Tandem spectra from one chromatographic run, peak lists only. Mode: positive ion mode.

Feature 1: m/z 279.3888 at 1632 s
#Ion m/z,Relative intensity
149.1412,0.27
201.1430,0.07
205.1321,0.11
219.1485,1.00

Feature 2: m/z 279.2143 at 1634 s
#Ion m/z,Relative intensity
149.1145,0.35
201.1105,0.19
205.1135,0.13
219.1322,1.00
261.1015,0.07

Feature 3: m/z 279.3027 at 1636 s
#Ion m/z,Relative intensity
149.1152,0.27
194.1103,0.05
201.1577,0.22
205.1172,0.22
219.1238,1.00

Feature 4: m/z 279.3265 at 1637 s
#Ion m/z,Relative intensity
149.1164,0.52
201.1402,0.16
205.1481,0.27
219.1340,1.00

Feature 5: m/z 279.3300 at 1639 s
#Ion m/z,Relative intensity
149.1212,0.46
201.1225,0.15
204.8405,0.04
205.1488,0.04
219.1192,1.00

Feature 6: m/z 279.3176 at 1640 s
#Ion m/z,Relative intensity
149.1045,0.28
190.1169,0.04
201.1364,0.11
205.1377,0.17
219.1174,1.00
223.1182,0.04

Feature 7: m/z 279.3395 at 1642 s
#Ion m/z,Relative intensity
149.1043,0.34
201.1633,0.09
204.9942,0.20
205.1725,0.07
219.1350,1.00
253.8044,0.05

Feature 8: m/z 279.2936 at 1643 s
#Ion m/z,Relative intensity
149.0897,0.55
201.1221,0.13
203.8685,0.06
205.1680,0.20
219.1270,1.00
233.0233,0.04

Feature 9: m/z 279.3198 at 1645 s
#Ion m/z,Relative intensity
149.1105,0.24
205.1807,0.19
219.1243,1.00

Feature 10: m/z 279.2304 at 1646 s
#Ion m/z,Relative intensity
149.1009,0.48
190.9313,0.04
201.0933,0.08
205.2032,0.21
219.1101,1.00
233.1795,0.05
261.3051,0.05

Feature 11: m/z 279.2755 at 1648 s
#Ion m/z,Relative intensity
149.0933,0.40
201.0420,0.18
204.8132,0.07
205.1412,0.13
219.0951,1.00
261.1639,0.07

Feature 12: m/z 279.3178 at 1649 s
#Ion m/z,Relative intensity
149.1295,0.40
201.0948,0.17
205.1412,0.32
219.1260,1.00

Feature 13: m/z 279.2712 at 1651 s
#Ion m/z,Relative intensity
149.1473,0.53
201.1604,0.19
205.0929,0.12
219.1089,1.00
261.0190,0.07

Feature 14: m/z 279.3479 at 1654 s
#Ion m/z,Relative intensity
149.1295,0.35
173.0849,0.04
201.1270,0.11
205.0791,0.25
219.1174,1.00

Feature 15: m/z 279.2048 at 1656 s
#Ion m/z,Relative intensity
149.1138,0.42
201.0915,0.14
205.0693,0.08
219.1030,1.00
221.2420,0.04

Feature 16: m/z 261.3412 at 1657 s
#Ion m/z,Relative intensity
145.9610,0.06
147.1484,0.14
163.0994,0.18
173.2100,0.07
197.2104,0.10
201.1798,0.08
215.1936,0.79
225.1479,0.14
233.2719,0.13
243.1884,1.00
249.2108,0.36

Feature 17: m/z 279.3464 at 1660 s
#Ion m/z,Relative intensity
149.1525,0.39
173.0959,0.10
201.1342,0.14
205.0983,0.09
219.0841,1.00
222.1794,0.16

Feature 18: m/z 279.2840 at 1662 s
#Ion m/z,Relative intensity
149.1526,0.29
167.1227,0.05
201.0844,0.25
205.0686,0.11
219.1001,1.00

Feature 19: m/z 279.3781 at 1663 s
#Ion m/z,Relative intensity
147.1488,0.05
149.1198,0.88
160.2106,0.10
201.1682,0.09
205.2054,0.12
219.1706,1.00

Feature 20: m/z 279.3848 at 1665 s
#Ion m/z,Relative intensity
149.1402,0.31
201.0940,0.06
205.1704,0.18
219.1609,1.00

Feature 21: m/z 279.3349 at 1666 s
#Ion m/z,Relative intensity
149.1246,0.32
150.1169,0.09
201.1339,0.20
205.1568,0.15
219.1362,1.00

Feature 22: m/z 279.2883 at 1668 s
#Ion m/z,Relative intensity
149.1031,0.68
151.1170,0.08
187.0545,0.06
205.0515,0.12
219.1055,1.00
261.2281,0.06
264.1481,0.09

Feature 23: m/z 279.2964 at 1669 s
#Ion m/z,Relative intensity
149.1554,0.29
173.0235,0.07
187.2420,0.07
201.1284,0.12
205.1458,0.19
219.0904,1.00
221.1793,0.05
223.1173,0.05

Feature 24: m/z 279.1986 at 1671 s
#Ion m/z,Relative intensity
149.1148,0.56
201.1393,0.11
219.1153,1.00
261.3045,0.07

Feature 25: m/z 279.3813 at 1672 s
#Ion m/z,Relative intensity
149.1085,0.40
167.0234,0.06
201.1470,0.32
205.0696,0.18
219.1335,1.00
256.1169,0.05

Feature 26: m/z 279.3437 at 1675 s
#Ion m/z,Relative intensity
149.1721,0.42
201.1250,0.22
205.0391,0.13
205.2294,0.04
219.1112,1.00

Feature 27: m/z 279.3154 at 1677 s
#Ion m/z,Relative intensity
149.1496,0.47
201.1122,0.51
203.1002,0.11
205.1587,0.33
219.1515,1.00
258.2765,0.05

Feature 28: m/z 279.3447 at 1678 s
#Ion m/z,Relative intensity
129.1619,0.08
149.1302,0.73
175.2105,0.08
201.1395,0.21
205.0997,0.25
217.1951,0.08
219.1430,1.00

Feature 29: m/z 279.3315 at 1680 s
#Ion m/z,Relative intensity
149.1548,0.29
201.0734,0.24
201.2287,0.04
205.0893,0.06
219.1262,1.00

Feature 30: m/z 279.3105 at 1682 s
#Ion m/z,Relative intensity
149.0913,0.41
167.1591,0.05
201.1466,0.14
205.1039,0.16
219.1300,1.00
223.1712,0.04

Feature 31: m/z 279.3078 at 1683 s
#Ion m/z,Relative intensity
149.1134,0.31
201.2215,0.12
205.1302,0.23
219.1121,1.00

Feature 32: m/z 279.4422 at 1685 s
#Ion m/z,Relative intensity
110.1481,0.04
149.0994,0.38
201.0413,0.07
205.1319,0.25
219.1143,1.00
261.9606,0.05

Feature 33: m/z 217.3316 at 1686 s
#Ion m/z,Relative intensity
71.4167,0.06
81.1539,0.13
175.9973,1.00
180.9604,0.14
198.2107,0.28

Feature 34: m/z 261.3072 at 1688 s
#Ion m/z,Relative intensity
137.1481,0.12
151.1169,0.05
153.1170,0.12
173.0851,0.07
177.1482,0.09
192.9610,0.06
201.0824,0.21
215.2145,1.00
216.1796,0.08
218.2104,0.06
220.0572,0.05
243.1569,0.51
246.9294,0.05

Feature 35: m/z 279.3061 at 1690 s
#Ion m/z,Relative intensity
149.1243,0.44
201.1098,0.16
205.1167,0.13
219.1306,1.00

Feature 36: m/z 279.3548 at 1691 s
#Ion m/z,Relative intensity
149.1185,0.24
201.0810,0.12
204.9095,0.07
205.1483,0.07
219.1156,1.00

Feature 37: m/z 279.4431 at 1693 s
#Ion m/z,Relative intensity
149.1241,0.25
201.0494,0.23
205.1033,0.22
219.1311,1.00
233.2319,0.04

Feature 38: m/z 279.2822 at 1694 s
#Ion m/z,Relative intensity
149.1099,0.35
201.1254,0.25
205.1863,0.10
219.1185,1.00
260.1169,0.05

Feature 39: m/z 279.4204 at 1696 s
#Ion m/z,Relative intensity
149.1445,0.48
201.1556,0.31
205.1053,0.11
210.9919,0.05
219.0967,1.00
219.9296,0.04
243.2424,0.07

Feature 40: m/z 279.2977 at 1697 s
#Ion m/z,Relative intensity
149.1022,0.55
194.1165,0.05
201.1509,0.16
205.1432,0.25
219.1424,1.00
261.1875,0.04

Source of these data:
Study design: Plant-insect interaction between Tithonia diversifolia and the butterfly Chlosyne lacinia was profiled by untargeted LC-MS/MS. Extracts of plant leaves and of insect feces, larvae, pupae, butterflies and eggs were compared to follow how plant metabolites are processed.
Method: positive mode, ion trap
Run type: blank
Data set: C.lacinia e T. diversifolia
